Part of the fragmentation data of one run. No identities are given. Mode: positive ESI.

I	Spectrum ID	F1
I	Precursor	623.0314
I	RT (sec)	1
ProductMz|Rel. Int.
289.9456|8
331.9533|12
351.9600|10
393.9701|25
413.9766|16
415.9710|16
455.9883|20
457.9827|6
475.9939|23
477.9892|44
540.0048|100
541.0070|13
558.0167|35
623.0314|91

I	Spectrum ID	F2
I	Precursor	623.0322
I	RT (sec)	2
ProductMz|Rel. Int.
289.9434|8
331.9554|14
351.9606|9
393.9696|22
413.9771|12
415.9722|13
455.9872|19
457.9833|7
475.9955|25
477.9892|35
540.0065|100
541.0088|11
558.0164|31
623.0322|88

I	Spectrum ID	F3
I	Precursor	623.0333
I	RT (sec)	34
ProductMz|Rel. Int.
289.9433|8
331.9519|12
351.9593|10
393.9696|23
413.9759|16
415.9677|15
455.9887|23
457.9826|8
475.9919|23
477.9901|44
540.0070|100
541.0063|13
558.0146|36
623.0317|87

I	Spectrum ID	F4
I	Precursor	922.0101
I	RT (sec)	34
ProductMz|Rel. Int.
171.0749|2
185.9637|2
196.9868|2
242.0810|3
246.1365|2
268.0278|2
269.1140|3
301.1292|2
312.1290|2
408.0688|2
672.2904|2
677.9850|2
789.9687|4
922.0125|100

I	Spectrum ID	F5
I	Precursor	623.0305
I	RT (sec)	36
ProductMz|Rel. Int.
289.9433|6
331.9527|10
351.9601|8
393.9711|20
413.9772|9
415.9652|10
455.9864|17
457.9855|6
475.9951|18
477.9923|34
540.0061|100
541.0076|12
558.0142|29
623.0326|92

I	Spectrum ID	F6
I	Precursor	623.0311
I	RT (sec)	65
ProductMz|Rel. Int.
289.9432|8
331.9512|12
351.9604|9
393.9700|24
413.9729|13
415.9708|13
455.9868|20
457.9786|7
475.9941|24
477.9882|39
540.0052|100
541.0110|11
558.0175|35
623.0292|86

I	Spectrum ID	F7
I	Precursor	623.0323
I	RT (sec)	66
ProductMz|Rel. Int.
289.9432|6
290.9275|6
331.9527|13
351.9614|9
393.9696|24
413.9771|14
415.9738|14
455.9862|20
475.9930|23
477.9890|39
540.0044|100
541.0093|14
558.0137|33
623.0320|85

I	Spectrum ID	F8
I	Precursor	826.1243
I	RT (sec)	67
ProductMz|Rel. Int.
146.0639|9
188.0708|39
189.0757|7
205.0984|11
206.1057|5
357.2162|4
594.5460|4
621.8864|5
622.0314|100
622.9955|14
623.0290|15
624.0005|4
659.9785|3
684.9771|4

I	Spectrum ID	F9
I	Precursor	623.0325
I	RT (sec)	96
ProductMz|Rel. Int.
289.9444|7
331.9514|11
351.9579|9
393.9691|23
413.9756|16
415.9688|15
455.9871|19
457.9810|8
475.9934|25
477.9902|40
540.0071|100
541.0078|14
558.0176|30
623.0325|99

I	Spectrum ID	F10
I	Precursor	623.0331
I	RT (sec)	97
ProductMz|Rel. Int.
289.9437|7
331.9530|13
351.9590|8
353.9553|6
393.9703|25
413.9796|14
415.9732|14
455.9835|20
475.9930|21
477.9896|37
540.0058|100
541.0107|11
558.0154|31
623.0333|79

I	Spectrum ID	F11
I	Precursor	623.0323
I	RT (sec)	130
ProductMz|Rel. Int.
289.9431|8
331.9500|13
351.9612|8
393.9705|25
413.9746|15
415.9707|13
455.9862|23
475.9948|26
477.9888|34
478.9858|6
540.0068|100
541.0134|10
558.0144|35
623.0314|92

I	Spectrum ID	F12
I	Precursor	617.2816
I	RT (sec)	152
ProductMz|Rel. Int.
127.0894|28
155.0844|24
217.1187|75
231.0588|28
256.1290|22
274.1057|29
274.1395|87
337.1067|23
455.9917|28
457.9948|30
475.9994|35
477.9849|27
540.0063|100
558.0189|37

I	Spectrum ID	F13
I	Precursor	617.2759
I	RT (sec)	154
ProductMz|Rel. Int.
155.0785|48
217.1088|26
231.0636|37
256.1230|32
274.1385|100
331.9586|22
337.0941|24
393.9679|22
415.9710|21
455.9970|26
475.9938|25
477.9811|26
540.0067|95
558.0189|31

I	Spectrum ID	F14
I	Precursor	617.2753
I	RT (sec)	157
ProductMz|Rel. Int.
155.0847|30
231.0629|28
256.1056|18
256.1358|19
274.1410|100
301.0751|20
337.1177|14
393.9705|17
415.9738|14
475.9907|24
477.9318|19
477.9917|27
540.0104|47
557.9927|21

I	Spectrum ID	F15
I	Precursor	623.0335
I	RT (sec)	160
ProductMz|Rel. Int.
289.9407|7
331.9538|11
351.9621|8
393.9681|21
413.9762|16
415.9718|13
455.9882|19
457.9857|7
475.9940|19
477.9894|40
540.0058|100
541.0037|10
558.0192|32
623.0308|93

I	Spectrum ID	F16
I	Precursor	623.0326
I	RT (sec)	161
ProductMz|Rel. Int.
289.9477|6
331.9514|12
351.9597|8
393.9709|22
413.9780|14
415.9724|11
455.9848|18
457.9882|6
475.9958|24
477.9882|36
540.0072|100
541.0074|12
558.0192|34
623.0331|88

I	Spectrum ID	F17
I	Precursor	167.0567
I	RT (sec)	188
ProductMz|Rel. Int.
103.0571|38
120.0827|26
133.0153|31
140.0822|16
151.0222|100
151.0667|16
167.0560|33

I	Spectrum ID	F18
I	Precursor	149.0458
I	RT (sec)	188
ProductMz|Rel. Int.
102.9700|11
103.0564|33
104.0535|10
115.0018|52
116.0035|13
120.0830|22
121.0128|17
123.1060|14
133.0145|100
133.9995|11
134.0192|20
135.0073|12
139.0621|10
149.0443|13

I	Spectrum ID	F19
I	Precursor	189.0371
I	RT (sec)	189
ProductMz|Rel. Int.
132.9959|3
133.0128|5
140.1439|3
149.0450|5
150.0524|3
150.9894|4
151.0268|19
152.0249|4
167.0540|25
168.9828|5
169.0345|100
170.0324|17
171.0276|5
173.0013|3

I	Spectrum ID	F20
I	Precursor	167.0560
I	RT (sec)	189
ProductMz|Rel. Int.
97.0642|7
103.0518|9
115.0045|14
120.0794|7
124.9949|7
132.9599|7
133.0148|61
134.0204|7
149.0434|14
151.0266|100
152.0236|13
167.0556|50

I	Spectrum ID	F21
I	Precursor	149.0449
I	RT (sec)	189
ProductMz|Rel. Int.
102.9743|9
107.0590|6
114.9995|61
116.0038|7
120.0780|7
120.9540|9
120.9743|6
133.0142|100
134.0149|21
135.0090|12
135.0706|6
138.9863|12

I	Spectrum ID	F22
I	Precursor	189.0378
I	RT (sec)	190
ProductMz|Rel. Int.
133.0117|10
149.0457|5
151.0241|19
152.0180|2
156.9981|2
167.0562|14
168.0501|4
169.0355|100
169.9945|2
170.0379|18
171.0023|1
171.0380|4
173.0201|2
187.0001|2

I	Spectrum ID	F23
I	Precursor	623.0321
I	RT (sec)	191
ProductMz|Rel. Int.
289.9424|8
331.9542|14
351.9626|8
393.9719|23
413.9777|17
415.9673|15
455.9892|20
457.9815|7
475.9934|23
477.9906|36
540.0065|100
541.0066|13
558.0163|35
623.0322|91

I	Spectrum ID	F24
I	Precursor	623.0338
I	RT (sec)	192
ProductMz|Rel. Int.
289.9445|10
331.9534|11
351.9601|9
393.9705|23
413.9736|14
415.9679|12
455.9872|19
475.9948|23
477.9892|38
478.9933|6
540.0065|100
541.0119|12
558.0161|35
623.0340|91

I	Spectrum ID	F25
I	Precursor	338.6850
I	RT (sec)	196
ProductMz|Rel. Int.
120.0816|31
129.1021|5
144.0814|7
147.1127|14
162.0918|19
171.1102|9
195.1120|5
199.1086|9
207.1126|100
208.1129|7
230.1484|8
248.1597|31
296.1635|5
314.1701|11

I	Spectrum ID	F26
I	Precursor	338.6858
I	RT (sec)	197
ProductMz|Rel. Int.
120.0813|34
129.1013|6
130.0873|9
144.0802|12
147.1129|15
162.0925|22
171.1116|8
199.1071|11
207.1138|100
208.1186|14
217.1201|6
248.1611|25
249.1680|6
314.1701|9

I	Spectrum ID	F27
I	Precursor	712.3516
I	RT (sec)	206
ProductMz|Rel. Int.
121.0617|10
155.0844|20
159.0795|15
205.0952|8
211.1099|29
229.1628|10
256.1052|12
256.1308|40
274.1386|100
275.1379|12
326.1326|30
382.1725|9
397.1559|9
411.2173|14

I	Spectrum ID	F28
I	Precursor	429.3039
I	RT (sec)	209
ProductMz|Rel. Int.
114.0657|16
130.0881|16
159.1158|15
171.1488|100
172.1578|15
173.1311|15
185.1667|20
199.1425|65
200.1541|13
201.1249|11
214.1573|12
231.1467|16
231.1679|20
256.1309|11

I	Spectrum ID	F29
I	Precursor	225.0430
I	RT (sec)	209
ProductMz|Rel. Int.
125.0225|3
129.0994|3
142.0300|3
169.0361|3
185.0710|2
191.0013|6
192.9912|2
207.0325|13
208.0352|3
209.0158|7
210.9965|3
217.0017|2
218.0317|2
225.0446|100

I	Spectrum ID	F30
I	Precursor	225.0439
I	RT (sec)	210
ProductMz|Rel. Int.
118.0594|7
150.1001|3
155.0962|3
169.0358|4
173.0788|3
190.9953|6
191.9973|4
192.9655|3
206.0542|5
207.0316|11
208.0316|6
209.0169|12
209.9480|3
225.0430|100

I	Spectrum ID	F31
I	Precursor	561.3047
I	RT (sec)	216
ProductMz|Rel. Int.
103.0549|7
120.0810|28
141.0699|7
158.1048|6
169.0620|8
175.1207|6
186.0895|27
217.1260|8
229.1560|100
230.1535|13
243.1237|6
288.1349|6
302.1535|8
376.2247|7

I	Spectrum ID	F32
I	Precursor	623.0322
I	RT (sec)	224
ProductMz|Rel. Int.
289.9425|7
331.9518|13
351.9615|9
393.9696|22
413.9771|16
415.9716|11
455.9882|22
457.9865|7
475.9934|21
477.9895|40
540.0057|100
541.0084|14
558.0160|33
623.0310|94

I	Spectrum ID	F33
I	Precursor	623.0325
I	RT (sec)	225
ProductMz|Rel. Int.
289.9421|7
331.9530|12
351.9593|9
393.9696|22
413.9745|14
415.9727|13
455.9887|23
457.9844|8
475.9925|23
477.9882|42
540.0051|100
541.0056|11
558.0158|31
623.0339|92

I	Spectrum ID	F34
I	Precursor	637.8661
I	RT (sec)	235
ProductMz|Rel. Int.
171.1248|11
171.1447|10
185.1621|13
199.1804|83
200.1887|13
227.1740|100
228.1745|17
263.1410|10
326.2333|35
397.3035|23
404.2187|15
425.3057|15
560.3930|12
588.3779|10

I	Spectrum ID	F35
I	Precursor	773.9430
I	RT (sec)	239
ProductMz|Rel. Int.
319.2408|2
337.2514|15
338.2542|4
462.2657|100
463.2691|29
464.2671|9
480.2759|44
481.2792|13
482.2776|4
498.2863|28
499.2904|8
500.2900|3
516.2971|11
517.2997|3

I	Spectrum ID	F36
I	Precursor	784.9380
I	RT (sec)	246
ProductMz|Rel. Int.
337.2504|17
413.2670|9
462.2669|97
463.2715|30
464.2640|8
480.2791|36
481.2833|12
498.2868|22
502.2606|9
516.2986|10
520.2690|28
538.2801|100
539.2861|35
540.2822|10

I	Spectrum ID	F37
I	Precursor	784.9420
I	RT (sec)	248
ProductMz|Rel. Int.
337.2533|16
413.2609|8
462.2667|91
463.2693|25
464.2642|7
480.2769|36
481.2797|11
498.2852|16
502.2576|8
520.2686|20
521.2678|7
538.2791|100
539.2823|30
540.2795|8

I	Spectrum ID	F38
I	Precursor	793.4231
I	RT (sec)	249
ProductMz|Rel. Int.
337.2516|27
338.2506|6
462.2656|100
463.2693|36
464.2722|10
480.2751|39
481.2781|11
498.2874|16
500.2126|12
501.2132|6
516.2986|6
538.2758|17
539.2869|6
554.2510|8

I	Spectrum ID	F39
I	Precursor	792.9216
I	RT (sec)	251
ProductMz|Rel. Int.
337.2519|20
338.2537|6
462.2654|100
463.2703|31
464.2652|9
480.2790|42
481.2805|8
498.2849|13
500.2058|12
501.2146|6
516.2788|6
518.2285|5
538.2809|15
554.2458|6

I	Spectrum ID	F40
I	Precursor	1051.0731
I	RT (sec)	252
ProductMz|Rel. Int.
462.2645|100
463.2655|30
480.2754|80
481.2844|30
498.2862|93
499.2907|32
516.2987|67
517.2952|12
538.2791|89
539.2837|24
1031.5948|38
1032.5956|27
1033.5316|14
1033.5923|13

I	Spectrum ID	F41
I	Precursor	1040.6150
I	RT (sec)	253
ProductMz|Rel. Int.
462.2655|73
463.2682|22
480.2766|79
481.2795|29
498.2880|87
499.2904|30
500.2845|10
516.2981|64
517.3009|18
538.2820|100
539.2844|32
1031.5977|76
1032.6006|37
1033.5973|17

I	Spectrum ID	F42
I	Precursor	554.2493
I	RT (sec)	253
ProductMz|Rel. Int.
184.0671|1
319.2365|1
395.1903|1
429.2138|1
500.2201|1
501.1826|1
516.1995|1
518.2198|3
520.2338|1
534.1835|1
536.2346|11
537.2408|4
538.2398|2
554.2459|100

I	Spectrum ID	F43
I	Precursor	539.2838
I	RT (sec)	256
ProductMz|Rel. Int.
148.0040|100
337.2484|8
359.2358|12
395.2542|27
396.2584|5
413.2648|30
414.2695|9
484.2469|37
485.2482|13
502.2248|11
502.2602|19
503.2622|9
520.2711|10
537.2388|5

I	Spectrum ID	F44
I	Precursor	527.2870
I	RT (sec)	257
ProductMz|Rel. Int.
148.0044|51
319.2427|17
337.2545|52
338.2525|16
395.2521|21
413.2651|25
462.2102|13
462.2657|100
463.2678|26
484.2435|47
485.2570|14
502.2594|36
503.2614|16
520.2717|37

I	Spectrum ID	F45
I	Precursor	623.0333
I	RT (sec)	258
ProductMz|Rel. Int.
289.9430|9
331.9527|13
351.9594|9
393.9688|22
413.9746|13
415.9753|14
455.9856|19
457.9849|7
475.9937|25
477.9893|40
540.0065|100
541.0076|12
558.0170|37
623.0322|98

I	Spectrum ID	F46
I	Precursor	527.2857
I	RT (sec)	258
ProductMz|Rel. Int.
148.0027|43
208.0627|13
227.1389|17
319.2403|18
337.2504|67
395.2553|25
413.2675|28
414.2656|13
462.2666|100
463.2694|36
484.2473|45
485.2527|15
502.2617|27
520.2677|44

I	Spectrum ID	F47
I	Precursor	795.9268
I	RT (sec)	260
ProductMz|Rel. Int.
337.2519|27
338.2593|10
413.2666|11
462.2643|100
463.2704|26
464.2669|14
480.2745|48
481.2682|10
498.2868|17
500.2192|12
520.2772|13
538.2774|78
539.2882|27
560.2623|11

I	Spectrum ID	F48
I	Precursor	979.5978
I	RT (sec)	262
ProductMz|Rel. Int.
319.2491|12
337.2494|36
338.2457|12
462.1666|12
462.2037|14
462.2681|100
463.2697|55
464.2726|12
480.2789|45
481.2809|14
498.2330|12
498.2833|22
499.2877|12
554.2356|12

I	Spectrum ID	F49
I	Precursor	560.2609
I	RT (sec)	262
ProductMz|Rel. Int.
337.2268|3
337.2555|6
383.2591|3
501.1933|3
506.1992|3
506.2383|5
517.1792|3
522.2668|3
524.2443|8
554.2497|9
555.2321|4
557.2519|4
558.2441|10
560.2621|100

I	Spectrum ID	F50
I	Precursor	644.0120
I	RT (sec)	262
ProductMz|Rel. Int.
128.0194|4
184.0670|4
215.1662|6
233.0741|4
462.2555|8
480.2706|4
536.2433|6
554.0928|5
554.2447|100
555.0826|5
555.1425|5
555.2333|23
556.2401|10
572.2629|19

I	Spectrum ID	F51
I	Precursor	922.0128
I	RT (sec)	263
ProductMz|Rel. Int.
408.2111|3
462.1859|3
462.2657|19
463.2154|3
463.2706|5
480.2690|6
481.2598|2
498.2823|4
554.1528|2
554.2462|3
560.2294|2
677.9658|4
789.9916|3
922.0181|100

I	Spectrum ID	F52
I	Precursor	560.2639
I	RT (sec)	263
ProductMz|Rel. Int.
149.9795|2
227.1408|2
244.0181|3
337.2546|5
381.2531|2
522.2283|4
524.2355|8
525.2529|3
554.2514|11
555.2341|3
555.2635|3
557.2485|4
558.2454|8
560.2648|100

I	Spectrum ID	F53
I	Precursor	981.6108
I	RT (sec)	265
ProductMz|Rel. Int.
337.2519|19
338.2556|5
430.2963|6
462.2667|100
463.2687|29
464.2671|9
480.2791|35
481.2802|11
482.2695|3
488.2957|4
498.2880|16
499.2906|4
516.2969|5
518.3075|5

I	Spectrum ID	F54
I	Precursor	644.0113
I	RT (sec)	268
ProductMz|Rel. Int.
95.0855|6
184.0713|6
208.0745|5
268.0479|5
462.2492|5
462.2887|5
536.2468|6
554.2429|100
555.2576|22
556.2639|10
560.2584|5
572.1851|5
572.2567|17
573.2026|6

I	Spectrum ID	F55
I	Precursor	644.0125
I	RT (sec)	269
ProductMz|Rel. Int.
101.0658|5
184.0706|6
198.0751|7
211.1475|5
213.1652|5
273.1539|4
287.1685|4
554.0804|5
554.2490|100
555.2475|28
556.2491|6
557.5971|5
572.2437|16
573.2452|8

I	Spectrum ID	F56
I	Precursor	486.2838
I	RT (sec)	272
ProductMz|Rel. Int.
159.1238|31
225.1658|44
227.1877|31
255.1982|29
308.0767|32
313.1049|95
337.2551|58
412.2889|53
413.2832|50
414.2865|29
468.2673|39
470.2845|100
484.1881|44
486.2773|76

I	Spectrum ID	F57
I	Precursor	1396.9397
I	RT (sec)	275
ProductMz|Rel. Int.
337.2546|1
412.2831|12
413.2862|4
430.2940|32
431.2982|10
448.3036|27
449.3082|8
450.3111|2
466.3151|100
467.3193|27
468.3218|4
931.6268|29
932.6302|17
933.6342|5

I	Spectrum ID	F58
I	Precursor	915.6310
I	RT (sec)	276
ProductMz|Rel. Int.
319.2404|6
337.2531|26
338.2572|7
412.2827|100
413.2874|28
414.2959|13
415.2944|4
430.2931|54
431.2951|18
432.3051|5
448.3033|14
449.3119|4
466.3165|10
472.3016|4

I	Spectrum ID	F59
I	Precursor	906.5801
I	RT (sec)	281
ProductMz|Rel. Int.
126.0206|2
321.2570|2
339.2682|4
340.2721|2
354.1675|1
464.2818|100
465.2855|30
466.2829|8
482.2936|15
483.2958|6
484.2951|2
500.3017|9
501.3125|3
502.2990|1

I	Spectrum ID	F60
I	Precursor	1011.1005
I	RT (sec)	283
ProductMz|Rel. Int.
462.2682|9
464.2818|100
465.2856|29
466.2865|8
482.2916|48
483.2958|15
500.3029|86
501.3087|28
502.3064|8
522.2851|82
523.2853|22
524.2881|7
999.6073|10
1000.6064|6

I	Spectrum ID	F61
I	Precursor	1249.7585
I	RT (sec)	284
ProductMz|Rel. Int.
464.2817|49
465.2877|13
466.2832|4
482.2939|40
483.2957|11
484.2905|4
500.3026|100
501.3061|32
502.3032|11
999.4344|4
999.6022|55
1000.6074|31
1001.6095|17
1002.6013|6

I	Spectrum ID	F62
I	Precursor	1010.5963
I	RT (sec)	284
ProductMz|Rel. Int.
462.2639|7
464.2812|100
465.2832|24
466.2798|9
482.2910|48
483.2973|14
500.3043|86
501.3030|23
502.3041|10
522.2866|87
523.2866|29
524.2856|8
999.5975|12
1000.6099|7

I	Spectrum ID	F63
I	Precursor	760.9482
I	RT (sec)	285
ProductMz|Rel. Int.
184.0730|45
339.2662|7
397.2665|9
464.2817|100
465.2841|28
466.2852|11
482.2920|13
486.2511|6
500.2973|15
504.2753|27
505.2737|6
522.2854|83
523.2864|24
524.2812|8

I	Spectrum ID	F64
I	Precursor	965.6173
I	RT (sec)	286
ProductMz|Rel. Int.
337.2532|18
338.2556|8
412.2827|100
413.2868|36
430.2938|81
431.2982|22
448.3029|28
449.3052|9
464.2825|99
465.2844|35
466.2753|15
466.3139|25
482.2908|15
500.3077|12

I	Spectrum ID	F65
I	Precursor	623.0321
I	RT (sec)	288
ProductMz|Rel. Int.
289.9442|8
331.9536|13
351.9584|9
393.9709|21
413.9759|17
415.9719|14
455.9867|20
457.9831|6
475.9945|24
477.9876|40
540.0060|100
541.0085|13
558.0165|33
623.0319|98

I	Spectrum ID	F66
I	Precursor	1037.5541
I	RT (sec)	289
ProductMz|Rel. Int.
464.2827|100
465.2842|48
466.2851|33
482.2919|32
500.3058|29
502.2302|19
504.2709|26
522.2838|63
523.2839|26
538.2719|30
544.2695|27
965.5030|38
966.5143|30
1037.5405|27

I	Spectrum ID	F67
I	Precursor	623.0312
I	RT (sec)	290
ProductMz|Rel. Int.
289.9457|8
331.9547|15
351.9599|9
393.9712|26
413.9739|17
415.9712|16
455.9853|24
457.9867|8
475.9941|25
477.9876|42
540.0066|100
541.0079|13
558.0157|36
623.0320|88

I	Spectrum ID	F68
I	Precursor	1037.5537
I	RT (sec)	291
ProductMz|Rel. Int.
464.2770|100
465.2869|56
466.2792|24
482.2972|25
483.2855|17
500.3057|31
501.3116|21
502.2194|19
522.2870|81
523.2928|21
538.2743|37
544.2684|29
965.5063|23
966.5048|16

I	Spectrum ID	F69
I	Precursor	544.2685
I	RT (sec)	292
ProductMz|Rel. Int.
147.1074|5
165.0890|4
227.1773|5
242.0140|5
339.2805|4
399.3258|15
400.3263|4
457.3348|5
461.2755|4
518.2049|5
526.2329|6
538.2466|6
542.2484|9
544.2712|100

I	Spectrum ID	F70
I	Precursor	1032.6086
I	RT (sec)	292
ProductMz|Rel. Int.
339.2684|4
399.3248|3
462.2656|10
464.2802|100
465.2878|27
466.2766|9
479.2820|4
480.2820|4
482.2946|24
483.2933|10
497.2869|4
500.3029|25
501.3024|8
522.2865|4

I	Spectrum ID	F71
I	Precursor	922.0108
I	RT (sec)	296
ProductMz|Rel. Int.
132.1026|2
175.0237|2
248.1395|2
351.1649|2
383.3095|2
412.2526|2
421.2197|3
421.2407|3
462.2736|4
463.0636|2
522.2900|2
544.2692|4
789.9462|2
922.0139|100

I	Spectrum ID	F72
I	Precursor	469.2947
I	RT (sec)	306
ProductMz|Rel. Int.
201.1625|7
215.1809|8
229.1586|7
252.1600|6
321.2544|13
339.2659|26
340.2675|8
381.3109|17
397.2695|24
399.3219|9
414.2991|100
415.3044|27
432.3111|7
454.2900|20

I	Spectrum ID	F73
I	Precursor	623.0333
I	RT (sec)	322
ProductMz|Rel. Int.
289.9444|8
331.9561|12
333.9526|8
351.9581|13
393.9698|24
413.9751|14
415.9712|17
455.9865|23
475.9920|23
477.9894|44
540.0048|85
541.0020|14
558.0154|34
623.0324|100

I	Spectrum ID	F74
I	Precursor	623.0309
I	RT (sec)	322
ProductMz|Rel. Int.
289.9486|9
331.9560|12
351.9592|9
393.9654|19
413.9774|14
415.9740|15
455.9883|19
457.9857|8
475.9930|21
477.9888|41
540.0075|100
541.0073|11
558.0140|35
623.0309|87

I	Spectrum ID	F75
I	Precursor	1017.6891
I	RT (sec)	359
ProductMz|Rel. Int.
104.1082|14
184.0741|100
185.0751|7
459.2416|10
460.2496|5
496.3358|46
497.3391|12
498.3486|4
518.3193|30
519.3288|14
522.3542|30
523.3558|8
544.3422|4
1017.6979|4

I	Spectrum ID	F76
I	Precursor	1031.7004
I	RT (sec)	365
ProductMz|Rel. Int.
104.1075|38
184.0733|84
185.0768|7
492.3455|6
504.3415|6
510.3525|94
511.3550|26
518.3229|7
522.3530|100
523.3588|30
524.3597|10
532.3373|9
544.3347|11
1031.7065|13

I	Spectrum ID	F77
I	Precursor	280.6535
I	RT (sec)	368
ProductMz|Rel. Int.
95.0882|10
104.1073|16
112.9936|15
149.0135|12
167.0246|10
184.0713|100
185.0764|8
190.9658|15
213.9445|8
216.9759|23
228.9821|14
240.0993|8
244.0214|9
258.0446|8

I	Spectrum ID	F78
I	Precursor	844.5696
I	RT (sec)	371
ProductMz|Rel. Int.
104.1084|33
105.1108|13
146.9820|18
184.0597|14
184.0755|17
473.1901|12
473.2640|89
474.2639|22
485.2691|12
532.2487|12
532.3370|100
533.3224|22
533.3536|22
721.4680|13

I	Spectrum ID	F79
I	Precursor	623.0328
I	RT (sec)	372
ProductMz|Rel. Int.
289.9444|9
331.9520|13
353.9560|8
393.9709|20
413.9740|14
415.9698|12
455.9882|23
475.9873|21
477.9877|39
540.0067|97
540.9992|11
558.0127|36
559.0107|8
623.0348|100

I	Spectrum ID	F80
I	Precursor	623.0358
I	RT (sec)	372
ProductMz|Rel. Int.
289.9409|7
331.9501|15
351.9603|9
393.9732|26
413.9753|13
415.9729|16
455.9826|23
475.9885|28
477.9886|36
539.8738|6
540.0060|100
541.0132|14
558.0204|32
623.0326|92

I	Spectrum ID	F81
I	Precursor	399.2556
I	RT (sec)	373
ProductMz|Rel. Int.
163.0168|28
181.0254|7
184.0743|13
216.9753|10
311.1915|10
313.2056|8
319.1944|20
331.2229|14
337.2025|100
338.2125|20
339.2162|26
355.2119|15
357.2316|8
360.2250|10

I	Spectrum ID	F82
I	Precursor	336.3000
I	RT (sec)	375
ProductMz|Rel. Int.
124.0494|4
126.0582|4
139.0758|24
140.0762|6
153.0613|5
183.0453|4
266.2846|9
308.3168|5
311.2048|4
334.3351|4
336.2995|100

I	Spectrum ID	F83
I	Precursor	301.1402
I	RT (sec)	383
ProductMz|Rel. Int.
131.0027|6
136.9298|14
154.9428|8
172.9543|20
184.0743|14
190.9641|100
192.9608|9
210.9694|14
216.9767|10
228.9788|50
246.9901|12
283.0261|9
299.0587|14
301.1371|7

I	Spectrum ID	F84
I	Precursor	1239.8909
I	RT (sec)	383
ProductMz|Rel. Int.
184.0736|100
185.0754|6
504.3082|3
524.3724|4
546.3553|2
754.5265|1
756.5575|9
757.5624|4
758.5696|72
759.3828|1
759.4175|2
759.5723|36
760.5821|15
761.5823|4

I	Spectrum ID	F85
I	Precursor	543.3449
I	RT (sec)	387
ProductMz|Rel. Int.
104.1078|29
146.9820|11
341.3022|12
342.3032|1
443.2465|1
487.2775|100
488.2825|8
506.3579|3

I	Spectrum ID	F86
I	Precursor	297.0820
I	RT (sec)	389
ProductMz|Rel. Int.
99.0748|7
172.9503|6
183.1392|7
184.1349|12
225.0440|20
251.2457|7
266.9943|41
268.0061|12
281.0387|12
282.9893|18
283.0280|100
284.0210|13
284.9931|6
285.0278|12

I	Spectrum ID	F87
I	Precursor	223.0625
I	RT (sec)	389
ProductMz|Rel. Int.
111.0568|28
191.0023|100
207.0147|33
208.9749|29
209.0140|54

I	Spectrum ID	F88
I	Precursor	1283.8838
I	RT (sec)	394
ProductMz|Rel. Int.
184.0742|100
185.0723|5
524.3717|15
525.3712|7
754.5413|3
755.5463|2
756.5562|6
757.5557|5
758.5719|65
759.5739|30
760.5792|15
761.5682|3
780.5566|4
1281.9559|4

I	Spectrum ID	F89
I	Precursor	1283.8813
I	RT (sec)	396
ProductMz|Rel. Int.
104.1090|5
184.0732|100
185.0771|6
524.3690|23
525.3729|4
721.4513|3
756.5526|6
758.5673|54
759.5697|24
760.5818|13
761.5923|4
780.5547|10
781.5543|3
1281.9451|5

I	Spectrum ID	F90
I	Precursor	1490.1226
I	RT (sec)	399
ProductMz|Rel. Int.
184.0278|7
184.0753|100
732.5543|43
733.5526|20
734.5597|8
746.5676|6
756.5502|9
758.5685|41
759.5082|7
759.5709|28
760.5757|10
780.5538|23
1488.0950|6
1490.1338|34

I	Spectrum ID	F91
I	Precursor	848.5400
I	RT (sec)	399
ProductMz|Rel. Int.
146.9819|92
164.9842|16
184.0745|70
575.5015|27
597.4896|73
598.4948|41
599.4950|20
721.4153|18
721.4853|54
722.4661|12
780.5291|63
780.5633|100
781.5455|44
782.5581|26

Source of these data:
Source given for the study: animalia
Mass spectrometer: maXis
Preparation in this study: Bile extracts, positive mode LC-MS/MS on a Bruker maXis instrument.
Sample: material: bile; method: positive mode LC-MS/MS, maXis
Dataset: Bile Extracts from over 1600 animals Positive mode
